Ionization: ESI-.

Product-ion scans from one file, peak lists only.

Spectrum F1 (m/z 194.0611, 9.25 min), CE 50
<pre>
194.0604,999
</pre>

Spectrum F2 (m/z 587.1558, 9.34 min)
<pre>
587.1559,999
</pre>

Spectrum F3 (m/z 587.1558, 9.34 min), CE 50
<pre>
587.1542,999
</pre>

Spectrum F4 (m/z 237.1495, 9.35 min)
<pre>
237.1499,999
</pre>

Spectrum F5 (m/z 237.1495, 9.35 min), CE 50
<pre>
237.1505,999
195.1415,58
</pre>

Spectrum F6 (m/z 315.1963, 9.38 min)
<pre>
315.1962,999
</pre>

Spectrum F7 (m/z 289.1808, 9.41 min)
<pre>
289.1806,999
285.1866,43
</pre>

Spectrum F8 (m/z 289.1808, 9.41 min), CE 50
<pre>
289.1814,999
</pre>

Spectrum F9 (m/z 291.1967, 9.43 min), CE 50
<pre>
291.1968,999
121.1040,167
</pre>

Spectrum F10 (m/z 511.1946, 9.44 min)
<pre>
511.1941,999
</pre>

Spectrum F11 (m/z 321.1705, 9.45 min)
<pre>
321.1710,999
317.1757,105
</pre>

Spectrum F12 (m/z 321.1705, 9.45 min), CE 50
<pre>
151.0761,999
265.1467,873
</pre>

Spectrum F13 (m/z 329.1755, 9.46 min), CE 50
<pre>
329.1759,999
</pre>

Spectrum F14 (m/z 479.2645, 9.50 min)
<pre>
479.2647,999
</pre>

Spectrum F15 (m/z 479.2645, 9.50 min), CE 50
<pre>
44.9964,999
</pre>

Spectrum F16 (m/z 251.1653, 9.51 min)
<pre>
251.1652,999
</pre>

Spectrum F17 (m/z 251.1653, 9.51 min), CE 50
<pre>
251.1654,999
223.1703,427
</pre>

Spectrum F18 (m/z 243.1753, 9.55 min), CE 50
<pre>
228.1521,999
243.1755,891
</pre>

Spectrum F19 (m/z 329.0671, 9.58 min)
<pre>
329.0670,999
</pre>

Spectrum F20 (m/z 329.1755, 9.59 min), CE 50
<pre>
329.1759,999
257.1919,8
</pre>

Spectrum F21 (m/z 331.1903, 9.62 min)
<pre>
305.1757,999
306.1784,196
</pre>

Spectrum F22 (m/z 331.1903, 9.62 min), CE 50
<pre>
257.1915,999
283.1711,500
331.1919,442
258.1960,127
285.1884,88
239.1791,58
241.1616,55
284.1749,50
105.0717,36
151.1152,36
</pre>

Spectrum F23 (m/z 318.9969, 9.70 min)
<pre>
316.9994,999
318.9965,727
</pre>

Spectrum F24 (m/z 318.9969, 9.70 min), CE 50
<pre>
205.0509,999
206.0541,150
318.9947,138
</pre>

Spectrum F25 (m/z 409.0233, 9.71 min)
<pre>
409.0228,999
</pre>

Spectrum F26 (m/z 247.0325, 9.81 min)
<pre>
247.0323,999
</pre>

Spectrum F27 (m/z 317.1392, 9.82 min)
<pre>
317.1390,999
</pre>

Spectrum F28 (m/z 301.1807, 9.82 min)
<pre>
301.1806,999
</pre>

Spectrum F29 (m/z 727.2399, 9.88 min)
<pre>
727.2393,999
293.2122,642
309.2073,285
247.0332,215
313.2383,207
311.2234,179
294.2152,150
327.2178,135
313.1818,117
305.1752,101
307.1916,101
315.1931,100
329.2333,88
291.1967,82
287.1657,74
310.2101,71
325.2016,65
211.1338,64
</pre>

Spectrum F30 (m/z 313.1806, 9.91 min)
<pre>
313.1806,999
</pre>
